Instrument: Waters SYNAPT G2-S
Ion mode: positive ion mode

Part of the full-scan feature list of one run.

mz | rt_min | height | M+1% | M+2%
180.102 | 5.15 | 8.4e2 | - | -
114.972 | 5.15 | 8.0e2 | - | -
208.943 | 5.15 | 7.7e2 | - | -
117.935 | 5.15 | 7.5e2 | - | -
209.939 | 5.15 | 7.3e2 | - | -
223.908 | 5.15 | 7.0e2 | - | -
167.918 | 5.15 | 6.9e2 | - | -
156.042 | 5.15 | 6.3e2 | - | -
193.917 | 5.15 | 3.5e2 | - | -
135.993 | 5.15 | 3.1e2 | - | -
166.958 | 5.15 | 3.1e2 | - | -
411.233 | 5.15 | 2.8e2 | - | -
286.920 | 5.15 | 2.3e2 | - | -
191.143 | 5.23 | 7.9e2 | - | -
285.881 | 5.23 | 2.3e2 | - | -
455.190 | 5.28 | 1.0e3 | - | -
370.222 | 5.28 | 9.9e2 | - | -
158.003 | 5.28 | 1.8e2 | - | -
152.987 | 5.36 | 4.7e2 | - | -
138.991 | 5.36 | 3.9e2 | - | -
124.956 | 5.36 | 3.2e2 | - | -
135.044 | 5.36 | 2.3e2 | - | -
331.209 | 5.42 | 5.9e2 | - | -
231.099 | 5.42 | 4.7e2 | - | -
111.969 | 5.42 | 3.0e2 | - | -
110.977 | 5.42 | 2.0e2 | - | -
137.097 | 5.48 | 1.1e3 | - | -
194.120 | 5.48 | 4.9e2 | - | -
173.982 | 5.48 | 3.3e2 | - | -
124.087 | 5.48 | 3.1e2 | - | -
237.934 | 5.56 | 5.4e2 | - | -
410.149 | 5.56 | 5.1e2 | - | -
282.221 | 5.56 | 3.3e2 | - | -
201.074 | 5.56 | 2.0e2 | - | -
131.951 | 5.61 | 5.9e2 | - | -
116.975 | 5.61 | 4.9e2 | - | -
220.112 | 5.61 | 4.4e2 | - | -
181.933 | 5.61 | 3.8e2 | - | -
180.101 | 5.69 | 1.3e3 | - | -
345.187 | 5.69 | 9.2e2 | - | -
101.940 | 5.69 | 3.6e2 | - | -
179.918 | 5.69 | 3.1e2 | - | -
387.138 | 5.69 | 2.4e2 | - | -
249.111 | 5.75 | 1.1e3 | - | -
207.109 | 5.75 | 6.1e2 | - | -
339.177 | 5.75 | 5.4e2 | - | -
415.157 | 5.75 | 3.6e2 | - | -
149.060 | 5.83 | 9.9e2 | - | -
141.071 | 5.83 | 4.2e2 | - | -
165.128 | 5.89 | 5.8e2 | - | -
309.131 | 5.94 | 1.1e3 | - | -
401.177 | 5.94 | 8.9e2 | - | -
427.157 | 6.02 | 1.2e3 | - | -
159.080 | 6.02 | 8.7e2 | - | -
414.269 | 6.02 | 7.9e2 | - | -
273.166 | 6.02 | 7.2e2 | - | -
185.115 | 6.02 | 6.6e2 | - | -
249.148 | 6.02 | 5.5e2 | - | -
328.211 | 6.08 | 1.4e3 | - | -
207.101 | 6.08 | 1.2e3 | - | -
161.096 | 6.16 | 1.2e3 | - | -
572.304 | 6.16 | 9.6e2 | - | -
236.168 | 6.16 | 8.0e2 | - | -
141.070 | 6.22 | 8.5e2 | - | -
143.085 | 6.22 | 7.0e2 | - | -
344.188 | 6.30 | 1.3e3 | - | -
203.143 | 6.36 | 1.4e3 | - | -
232.997 | 6.36 | 1.3e3 | - | -
289.216 | 6.36 | 9.7e2 | - | -
233.079 | 6.36 | 8.9e2 | - | -
351.178 | 6.36 | 8.9e2 | - | -
319.151 | 6.36 | 8.1e2 | - | -
395.240 | 6.36 | 6.9e2 | - | -
199.112 | 6.36 | 5.3e2 | - | -
185.133 | 6.42 | 8.2e2 | - | -
261.147 | 6.50 | 1.4e3 | - | -
189.127 | 6.50 | 1.3e3 | - | -
335.221 | 6.50 | 1.1e3 | - | -
128.062 | 6.50 | 1.1e3 | - | -
115.055 | 6.50 | 1.1e3 | - | -
121.065 | 6.50 | 1.1e3 | - | -
229.159 | 6.50 | 1.0e3 | - | -
163.112 | 6.50 | 1.0e3 | - | -
273.183 | 6.50 | 9.6e2 | - | -
425.179 | 6.50 | 9.3e2 | - | -
157.101 | 6.50 | 9.1e2 | - | -
335.184 | 6.50 | 9.0e2 | - | -
427.192 | 6.50 | 8.3e2 | - | -
339.179 | 6.50 | 8.0e2 | - | -
275.200 | 6.56 | 1.4e3 | - | -
263.164 | 6.56 | 1.3e3 | - | -
371.259 | 6.56 | 1.1e3 | - | -
117.070 | 6.56 | 1.0e3 | - | -
449.177 | 6.56 | 1.0e3 | - | -
177.164 | 6.56 | 7.5e2 | - | -
291.195 | 6.56 | 7.1e2 | - | -
251.164 | 6.56 | 6.7e2 | - | -
241.195 | 6.56 | 6.0e2 | - | -
433.181 | 6.64 | 1.1e3 | - | -
363.179 | 6.64 | 9.4e2 | - | -
425.114 | 6.64 | 6.4e2 | - | -
200.024 | 6.70 | 1.2e3 | - | -
307.189 | 6.70 | 1.2e3 | - | -
291.158 | 6.70 | 1.1e3 | - | -
175.148 | 6.70 | 9.2e2 | - | -
207.138 | 6.70 | 9.1e2 | - | -
289.141 | 6.70 | 8.3e2 | - | -
403.133 | 6.70 | 5.7e2 | - | -
175.112 | 6.78 | 1.5e3 | - | -
173.133 | 6.78 | 1.4e3 | - | -
409.219 | 6.78 | 1.0e3 | - | -
407.108 | 6.78 | 1.0e3 | - | -
351.214 | 6.78 | 8.7e2 | - | -
553.259 | 6.78 | 7.4e2 | - | -
393.224 | 6.84 | 1.4e3 | - | -
521.272 | 6.84 | 1.4e3 | - | -
191.143 | 6.84 | 1.4e3 | - | -
301.180 | 6.84 | 1.4e3 | - | -
425.215 | 6.84 | 8.9e2 | - | -
507.217 | 6.84 | 7.0e2 | - | -
375.214 | 6.84 | 6.1e2 | - | -
469.204 | 6.84 | 5.8e2 | - | -
185.114 | 6.84 | 5.1e2 | - | -
465.208 | 6.90 | 1.2e3 | - | -
217.122 | 6.98 | 1.2e3 | - | -
305.172 | 6.98 | 1.2e3 | - | -
309.204 | 6.98 | 6.9e2 | - | -
215.179 | 6.98 | 5.6e2 | - | -
233.153 | 7.04 | 1.2e3 | - | -
303.231 | 7.04 | 6.5e2 | - | -
205.122 | 7.04 | 4.4e2 | - | -
457.240 | 7.04 | 4.1e2 | - | -
397.308 | 7.12 | 1.1e3 | - | -
563.281 | 7.12 | 8.9e2 | - | -
479.266 | 7.12 | 5.0e2 | - | -
283.170 | 7.18 | 1.3e3 | - | -
181.086 | 7.18 | 1.0e3 | - | -
319.227 | 7.18 | 7.6e2 | - | -
277.178 | 7.18 | 3.9e2 | - | -
158.154 | 7.26 | 8.8e2 | - | -
308.208 | 7.26 | 8.6e2 | - | -
401.230 | 7.26 | 2.9e2 | - | -
419.241 | 7.32 | 1.1e3 | - | -
469.240 | 7.37 | 1.4e3 | - | -
383.330 | 7.37 | 8.1e2 | - | -
245.154 | 7.37 | 5.6e2 | - | -
110.010 | 7.37 | 3.9e2 | - | -
140.995 | 7.37 | 3.6e2 | - | -
116.974 | 7.37 | 2.9e2 | - | -
497.272 | 7.37 | 2.3e2 | - | -
507.255 | 7.45 | 9.7e2 | - | -
117.960 | 7.45 | 8.0e2 | - | -
287.162 | 7.45 | 6.2e2 | - | -
184.886 | 7.45 | 5.8e2 | - | -
397.182 | 7.45 | 2.4e2 | - | -
538.304 | 7.51 | 4.4e2 | - | -
230.248 | 7.59 | 1.2e3 | - | -
323.183 | 7.59 | 1.0e3 | - | -
581.328 | 7.59 | 6.9e2 | - | -
385.179 | 7.59 | 2.0e2 | - | -
174.082 | 7.59 | 1.8e2 | - | -
270.279 | 7.65 | 7.6e2 | - | -
433.183 | 7.65 | 6.0e2 | - | -
293.208 | 7.65 | 5.5e2 | - | -
553.276 | 7.65 | 1.6e2 | - | -
447.233 | 7.73 | 6.5e2 | - | -
220.112 | 7.73 | 5.1e2 | - | -
215.089 | 7.73 | 2.5e2 | - | -
125.972 | 7.73 | 2.3e2 | - | -
174.090 | 7.78 | 4.2e2 | - | -
233.076 | 7.78 | 3.1e2 | - | -
195.087 | 7.78 | 2.0e2 | - | -
181.072 | 7.84 | 5.7e2 | - | -
237.184 | 7.84 | 2.7e2 | - | -
146.980 | 7.84 | 2.5e2 | - | -
235.205 | 7.84 | 2.1e2 | - | -
144.081 | 7.84 | 1.5e2 | - | -
259.168 | 7.92 | 5.8e2 | - | -
186.186 | 7.92 | 5.7e2 | - | -
282.280 | 7.92 | 3.7e2 | - | -
301.161 | 7.92 | 2.4e2 | - | -
345.205 | 7.98 | 3.3e2 | - | -
215.890 | 7.98 | 2.5e2 | - | -
261.182 | 7.98 | 2.4e2 | - | -
137.964 | 7.98 | 2.2e2 | - | -
331.189 | 7.98 | 2.2e2 | - | -
323.163 | 8.05 | 7.7e2 | - | -
149.060 | 8.05 | 6.3e2 | - | -
239.089 | 8.11 | 4.4e2 | - | -
319.187 | 8.11 | 2.2e2 | - | -
220.934 | 8.11 | 2.0e2 | - | -
118.975 | 8.11 | 1.8e2 | - | -
286.310 | 8.19 | 1.1e3 | - | -
351.215 | 8.19 | 4.0e2 | - | -
295.226 | 8.19 | 2.6e2 | - | -
167.987 | 8.19 | 2.4e2 | - | -
133.064 | 8.25 | 1.3e3 | - | -
249.183 | 8.25 | 9.8e2 | 24 | -
315.178 | 8.25 | 2.8e2 | - | -
280.097 | 8.25 | 2.7e2 | - | -
